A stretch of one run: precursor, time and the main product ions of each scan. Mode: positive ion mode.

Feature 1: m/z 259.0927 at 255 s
259.0920:100 248.1389:4 175.0247:4 119.0829:3 155.1438:3 146.0637:3 223.1277:3 109.0998:3 189.0539:3 191.0170:3 212.0019:3 213.1982:3 158.9267:2 105.0317:2 147.0631:2 156.0713:2 226.1491:2 241.1371:2 165.0890:2 225.1440:2 244.1263:2 251.0966:2 229.1960:2 249.9178:2 135.0835:2 247.0842:2

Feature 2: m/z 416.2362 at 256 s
125.0941:100 416.2420:72 189.1116:58 83.0842:56 397.2332:42 227.1276:42 206.0700:26 413.0450:26 136.0857:26 211.0934:26 350.3780:26 248.0087:25 235.1421:24 190.1179:23 326.0456:22 332.0797:22 171.1004:20 157.0720:20 137.0921:19 167.0636:19 361.2704:19 119.0819:18 373.1544:18 398.2654:18 188.1482:18 189.0851:18 246.9327:17 258.0862:17

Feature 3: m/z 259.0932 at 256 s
259.0937:100 111.8587:10 213.1981:8 181.1263:7 198.1471:6 197.0518:5 236.0041:5 100.1145:5 235.0774:5 212.2044:4 147.0785:4 257.2539:4 129.0592:3

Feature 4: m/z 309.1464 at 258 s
309.1474:100 269.1328:12 275.1909:10 180.0092:8 190.0565:8 105.0248:7 239.9313:7 131.0862:7 221.0839:6 262.9963:6 114.9224:6 123.1123:6 141.1334:6 259.9623:6 264.0176:6 115.0531:6 247.0051:6 209.1007:6 224.0572:6 290.9731:6 296.1422:6 207.0136:5 225.0492:5 233.0309:5 269.0261:5 210.9153:5 254.9390:5 291.1979:5

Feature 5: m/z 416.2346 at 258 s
125.0991:100 185.0507:68 369.4287:68 387.1708:68 358.9045:60 189.1150:57 248.9879:57 371.0165:52 369.1833:51 377.1101:51 416.2328:49 133.0976:46 74.9297:45 373.1023:43 107.0850:42 173.1170:42 243.1199:42 105.0288:40 164.0366:40 130.0830:38 179.0703:38 307.1634:38 365.2359:38 399.0283:38 299.0149:35 397.0263:35 203.1226:34 363.0877:34

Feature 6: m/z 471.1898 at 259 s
471.1877:100 245.0716:84 301.0948:40 227.0572:21 263.0813:19 245.1421:14 314.3823:13 289.3604:12 302.0988:11 311.9644:11 172.0739:11 111.0804:10 267.0489:10 393.0415:10 403.9358:10 469.2823:10 88.0080:10 205.9883:10 319.1073:10 453.4429:10 171.0361:9 299.0403:9 453.2512:9 95.0830:9 181.0500:9 284.9011:9 223.0619:8 229.1145:8

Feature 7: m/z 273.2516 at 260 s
212.1988:100 273.2531:16 213.2015:11 229.0920:10 86.1066:9 270.1065:8 212.8682:7 271.1623:7 194.9569:7 109.0974:6 270.8059:6 145.9883:5 156.1505:5 168.9100:5 194.1381:5 130.9997:5 209.1505:5

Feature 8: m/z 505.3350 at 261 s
505.3292:100 155.1171:14 261.1561:13 357.2423:12 370.9451:12 377.2874:11 210.0812:11 453.0330:10 129.0203:10 273.1321:9 367.1889:9 413.1821:9 503.2899:9 172.9482:9 487.3455:9 319.3003:8 173.0114:8 253.1896:8 477.8600:8 173.1252:8 435.0850:8 147.1140:7 160.9905:7 190.8977:7 229.1393:7 355.2101:7 245.0882:7 474.1519:7

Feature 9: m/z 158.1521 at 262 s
158.1541:100 102.0868:11 131.0838:9 116.1085:8 90.9727:6 115.9616:6

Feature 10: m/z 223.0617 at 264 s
207.0263:100 191.9958:49 209.0102:47 95.0857:40 135.0430:39 178.1250:39 164.0601:36 206.0334:36 169.0156:35 162.9768:30 191.0003:26 118.0419:25 211.0086:24 133.0066:20 155.9702:18 201.0472:17

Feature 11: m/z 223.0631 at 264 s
223.0614:100 209.0107:68 178.1302:43 157.0820:37 210.0773:33 107.0850:31 193.0958:31 200.9760:31 205.1952:31 170.0237:28 186.0686:28 205.1252:28 97.1058:25 149.1332:24 109.0920:23 201.0397:23 186.0915:21 150.0021:18 155.9672:18 199.9938:18 172.9527:18 190.9993:17 195.0247:15

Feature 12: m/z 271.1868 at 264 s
271.1863:100 215.0877:18 212.1990:15 259.9976:10 176.8407:10 82.9446:8 142.0523:8 115.0558:7 159.0180:7 135.9617:7 98.8925:6 213.1477:6 199.0595:6 197.0098:6 237.1430:6 227.0638:5

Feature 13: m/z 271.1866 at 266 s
271.1890:100 101.0045:9 208.0815:8 249.0922:8 255.1599:7 199.0668:7 155.0632:7 79.0534:6 184.0704:6 216.9193:4 206.0340:4 253.1426:4

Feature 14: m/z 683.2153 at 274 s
353.0990:100 354.1026:31 227.9531:12 366.8708:5 353.1676:4 355.1075:4 590.9949:4 482.2689:4 635.2151:4 216.9978:4 100.9992:3 140.0632:3 148.0827:3 196.0685:3 123.0380:3 129.1018:3 468.1703:3 639.1598:3 117.9993:3 205.1105:3 265.1529:3 283.1146:3 283.1497:3 403.1087:3 440.0083:3 479.2301:3 343.9763:3 354.2360:3

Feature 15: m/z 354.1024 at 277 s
102.0250:100 227.1668:78 227.9874:72 169.0610:68 329.9366:68 119.0805:58 115.0749:54 135.0779:52 243.1436:52 157.9857:48 245.1379:48 249.1430:48 99.0429:44 167.1077:44 226.0156:44 261.1419:44 337.0795:44 165.0865:42 208.9190:40 269.1796:38 306.9293:38 250.1658:36 313.2898:36 139.1115:32

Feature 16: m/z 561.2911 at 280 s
387.2065:100 401.2200:96 227.1271:89 541.3987:85 213.1110:79 233.1724:76 175.1277:71 525.2623:69 171.1010:67 543.2726:63 526.2795:54 559.3247:46 544.2709:43 410.7751:40 522.2480:40 559.4216:39 558.4267:38 175.0969:37 199.0937:37 373.1817:35 309.2328:34 423.2704:33 517.7084:32 402.9016:30 414.4455:30 507.2465:30 383.2040:30 157.0209:29

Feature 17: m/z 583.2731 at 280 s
583.2725:100 125.0592:9 547.5291:8 380.9132:8 413.1656:8 580.2943:8 365.0911:7 423.2033:7 535.0825:7 184.1250:7 297.1841:7 121.8386:7 135.0039:6 203.1088:6 228.9039:6 388.1906:6 183.1744:6 288.9807:6 399.2538:6 467.0261:6 219.1122:6 238.1661:6 240.2329:6 267.1129:6 395.1560:6 445.2359:6 480.2202:6 211.0952:5

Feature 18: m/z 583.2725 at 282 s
583.2704:100 552.2668:10 580.3439:10 133.9702:9 453.0107:8 223.0668:8 580.3163:8 83.0439:8 275.1228:8 576.9755:8 340.8201:7 378.1864:7 171.1047:7 567.2753:7 145.0461:7 233.1111:7 286.9123:7 451.8542:7 581.2591:7 215.0844:6 251.1300:6 369.7481:6 413.1774:6 526.1861:6 227.0587:6 401.2229:6 482.3372:6 232.0459:6

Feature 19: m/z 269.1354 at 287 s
269.1343:100 240.2288:23 135.0098:12 192.9824:11 135.1113:10 217.0043:10 91.0552:9 172.9442:9 188.0067:9 197.1570:8 231.0293:8 124.9906:7 267.1917:7 150.0534:6 173.0966:6 267.1364:6 233.1474:6 126.0498:6 177.0146:5

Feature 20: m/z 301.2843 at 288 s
240.2307:100 301.2871:53 241.2328:8 283.1725:7 95.0905:6 299.1728:6 177.1087:6 268.1033:6 125.0538:5 133.0834:5 209.1115:5 79.0500:5 251.0454:5 102.0846:5 272.0761:4 245.0797:4 99.9841:4 191.1041:4 278.0797:4 279.0952:4 283.0202:4 284.2530:4 107.0809:3 142.1636:3 179.1848:3 230.0412:3

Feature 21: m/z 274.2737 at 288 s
274.2706:100 135.0405:9 204.8827:9 258.0447:9 254.9138:7 215.0165:7 154.0261:7 102.0906:7 132.9283:7 256.2690:7 258.1265:7 189.1158:6 138.9209:6 247.1457:5 145.0955:5 162.9667:5

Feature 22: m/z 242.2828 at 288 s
242.2806:100 83.0513:15 237.8973:12 155.0417:10 199.1145:10 139.0047:8 157.0825:8 232.9596:8 214.2217:7 117.0797:7 230.0686:7 143.1016:6 197.1163:6 211.0705:6 171.1008:6 197.0369:5

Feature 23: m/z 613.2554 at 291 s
613.2527:100 443.1599:24 227.0578:15 263.0760:13 453.1801:13 227.1245:13 199.0943:12 213.1259:12 127.1008:10 245.0659:10 285.8589:9 285.1031:9 348.2345:9 439.1521:9 379.1201:8 383.1409:8 215.0731:8 459.1322:8 388.1344:8 247.0542:7 367.1429:7 301.1069:7 466.2860:7 569.5447:7 383.8128:6 411.1904:6 444.1483:6 519.0387:6

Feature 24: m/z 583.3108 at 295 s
583.3095:100 395.2063:18 139.0756:16 308.1287:13 416.1429:11 235.0486:11 581.3324:11 383.2029:10 231.0696:10 247.9708:10 354.1295:10 153.1009:9 295.1945:9 351.1593:9 426.2178:9 453.0038:9 397.2232:8 537.9297:8 215.1180:8 223.0629:7 464.1626:7 233.0643:7 277.1359:7 289.9513:7 301.1829:7 306.1249:7 399.1731:6 425.2095:6

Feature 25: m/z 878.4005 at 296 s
308.1247:100 593.2626:27 309.1280:21 326.1377:11 594.2661:11 595.2728:4 310.1335:4

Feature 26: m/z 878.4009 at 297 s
308.1244:100 593.2603:30 309.1264:18 326.1346:12 594.2693:9 310.1327:4

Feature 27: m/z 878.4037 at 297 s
308.1237:100 309.1276:34 593.2658:33 594.2668:15 326.1353:14 310.1326:6 595.2535:4 327.1459:3

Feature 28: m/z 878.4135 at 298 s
308.1257:100 593.2609:30 309.1296:16 594.2632:7 310.1347:6 326.1358:6 595.2592:3

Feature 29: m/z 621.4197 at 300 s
621.4195:100 540.0007:45 477.9840:26 558.0140:21 475.9922:20 329.9585:16 287.9486:16 455.9817:15 245.9386:14 331.9512:14 351.9546:13 247.9283:13 246.9185:12 269.9351:12 395.9710:12 337.1015:12 309.9518:12 308.1213:11 289.9442:11 413.9779:11 285.9511:9 267.9383:9 248.9141:9 291.9377:9 393.9658:9 241.9443:8 229.9187:8 227.9230:7

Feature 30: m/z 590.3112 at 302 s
401.2154:100 227.1255:84 571.3090:62 213.1124:46 415.2347:43 553.2997:42 383.2058:40 189.1104:26 125.0950:20 397.2202:17 554.3043:13 171.1010:12 402.2189:12 245.1414:11 416.2375:11 175.0959:11 228.1285:10 384.2087:10 572.3172:9 308.1271:8 157.0847:8 398.2272:8 126.0986:7 573.3071:6 246.1401:5 535.2921:5 403.2206:5 291.1541:4

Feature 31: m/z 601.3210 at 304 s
583.3077:100 584.3177:63 397.2204:48 227.1253:45 413.2169:35 415.2355:22 125.0943:20 123.0816:19 171.0999:14 175.1393:14 117.0921:14 189.1109:11 414.2346:11 126.0993:9 220.0798:9 248.1572:9 565.3051:9 169.0859:8 385.8689:8 135.0762:8 141.0897:8 475.2744:8 469.2523:8 513.0370:8 599.4003:8 122.0313:8 551.1013:7 599.2631:7

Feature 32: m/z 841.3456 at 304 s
841.3477:100 781.3183:24 279.1768:22 781.3517:15 235.0678:14 339.1978:14 212.0988:13 311.1220:12 763.6104:12 312.0989:12 578.5186:12 782.3280:11 186.1223:10 661.2820:10 687.2825:10 783.3704:10 839.3649:10 576.9916:10 584.6002:10 839.5251:9 542.1711:9 623.0000:9 258.0080:8 343.1344:8 595.0338:8 393.0412:8 597.0981:8 622.3689:8

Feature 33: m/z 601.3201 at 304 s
413.2177:100 583.3126:99 227.1259:75 397.2242:50 125.0948:28 584.3057:28 414.2188:26 153.0878:25 175.1277:18 189.1108:13 416.2383:13 494.4831:13 416.2000:13 565.2918:12 228.1263:12 202.0556:11 335.1557:11 585.2759:10 97.0964:10 254.9593:10 317.1644:10 415.2401:10 187.0966:9 579.1286:9 271.0916:8 280.0614:8 533.3669:8 393.1544:8

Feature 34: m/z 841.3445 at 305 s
841.3447:100 781.3289:60 279.1813:32 782.3276:29 297.1846:18 277.1103:14 661.2644:14 163.1071:10 276.9372:10 348.8366:10 708.3021:10 322.1991:10 838.8456:10 83.0452:10 735.5294:10 751.4575:10 544.4231:9 785.3658:9 80.9459:9 211.1481:9 375.0189:9 516.0323:9 701.6910:9 838.5016:9 257.0170:9 723.4335:9 783.3022:9 837.9355:9

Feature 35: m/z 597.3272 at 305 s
597.3298:100 583.3062:16 595.3458:9 413.2141:8 227.1285:7 171.1067:6 409.2138:4 426.2297:4 424.2426:4 536.9266:4 295.9344:3 217.1469:3 243.1299:3 169.0867:3 309.0643:3 335.1769:3 444.2139:3 127.1041:3 397.2227:3 437.2221:3 594.3435:3 547.3416:3 577.3511:3 127.0749:3 233.1754:3 117.0670:3 189.0718:3 359.2249:3

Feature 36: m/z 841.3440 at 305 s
841.3385:100 721.1036:13 781.3240:11 662.2878:11 144.9390:11 541.2310:11 722.3370:10 436.2300:10 169.1081:9 838.3978:9 481.2265:8 129.0505:8 721.3154:8 519.2834:8 821.0887:8 171.0671:7 175.1479:7 499.2040:7 782.3240:7 185.0299:7 365.1003:7 601.2745:7 224.1036:7 547.3546:7 579.2874:7 251.1625:6 500.8333:6 149.0103:6

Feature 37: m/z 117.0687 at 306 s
117.0680:100 94.9383:40

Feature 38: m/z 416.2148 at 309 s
119.0840:100 135.0795:16 120.0871:12 107.0827:4 136.0810:2 416.2203:2 281.1373:2

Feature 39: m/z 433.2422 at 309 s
119.0846:100 135.0796:40 415.2122:36 281.1375:25 147.0636:10 416.2110:9 120.0873:9 136.0823:6 129.0539:5 282.1419:4 367.1557:4 107.0831:4 417.2189:3 91.0544:2

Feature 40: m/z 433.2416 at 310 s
119.0841:100 135.0786:38 415.2109:37 281.1382:15 120.0872:11 416.2174:10 107.0840:6 136.0842:5 129.0537:4 147.0644:4 282.1409:3 133.0665:3

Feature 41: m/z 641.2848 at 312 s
641.2833:100 453.1765:37 227.1275:26 245.0688:22 471.1880:20 227.0589:19 263.0764:18 415.1632:9 437.1959:7 454.1881:7 472.1908:6 230.2475:6 125.0947:4 285.1001:4 301.0913:4 153.0226:4 434.1905:4 639.3137:3 211.0625:3 228.0626:3 397.1636:3 471.1295:3 227.1677:3 246.0726:3 639.4493:3 303.1110:2 295.2269:2 474.9311:2

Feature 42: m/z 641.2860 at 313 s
641.2844:100 453.1786:42 263.0808:26 245.0689:20 227.1269:19 301.0928:14 227.0596:14 228.1287:12 471.1929:10 209.0600:8 230.2466:8 319.1020:8 437.1888:7 171.1004:6 568.5632:6 454.1754:4 415.1462:4 485.2115:4 167.8663:4 228.0623:4 449.4293:4 601.2350:4 639.3397:4 125.0942:4 455.1776:4 222.2243:3 624.3489:3 321.1384:3

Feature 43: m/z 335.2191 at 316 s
335.2152:100 317.2090:7 262.1176:5 273.1838:5 183.1743:5 317.2452:5 333.2292:5 247.1636:5 292.1573:5 255.1355:4 276.1859:4 195.0992:4 269.1756:4 237.1599:4 320.1364:4 321.0840:4 279.1202:3 283.1338:3 317.0906:3 288.0552:3 308.0904:3

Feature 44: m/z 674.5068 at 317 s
674.5092:100 117.0873:37 657.4695:31 161.0962:27 227.1306:26 175.1336:24 592.0761:22 365.1635:21 659.4778:20 437.1929:19 672.3287:19 83.0829:18 631.0415:18 118.0953:17 413.1910:17 232.8615:16 359.2277:16 487.3259:16 647.2261:16 244.9987:15 501.3383:15 575.7043:15 672.2165:14 291.2166:14 381.0857:14 397.2111:14 397.9960:14 629.1235:14

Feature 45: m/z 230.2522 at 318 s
177.1032:100 193.0302:68 167.0183:63 143.0921:61 212.2353:55

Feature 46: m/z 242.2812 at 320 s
242.2823:100 109.0976:13 161.1328:11 165.0754:8 156.1065:7 225.0182:6 151.1478:6

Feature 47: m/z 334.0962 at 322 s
149.0585:100 150.0618:13 334.0955:12 105.0322:9 215.0213:2 197.0108:2

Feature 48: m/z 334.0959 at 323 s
149.0583:100 150.0617:15 334.0955:13 105.0322:7

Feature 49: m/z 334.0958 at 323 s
149.0583:100 150.0618:14 334.0964:14 105.0317:8

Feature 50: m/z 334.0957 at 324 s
149.0582:100 334.0964:17 150.0615:14 105.0320:7

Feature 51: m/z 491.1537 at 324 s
334.0958:100 149.0583:18 105.0322:10 335.0995:10 475.1070:10 197.0112:6 179.0010:4 215.0215:4 160.9902:3 476.1134:3 371.0789:3 150.0621:2 389.0913:2

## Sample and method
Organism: Homo sapiens
Instrument: maXis
Study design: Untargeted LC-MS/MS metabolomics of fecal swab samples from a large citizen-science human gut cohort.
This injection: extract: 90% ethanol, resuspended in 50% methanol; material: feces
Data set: AmericanGut3K dataset
MassIVE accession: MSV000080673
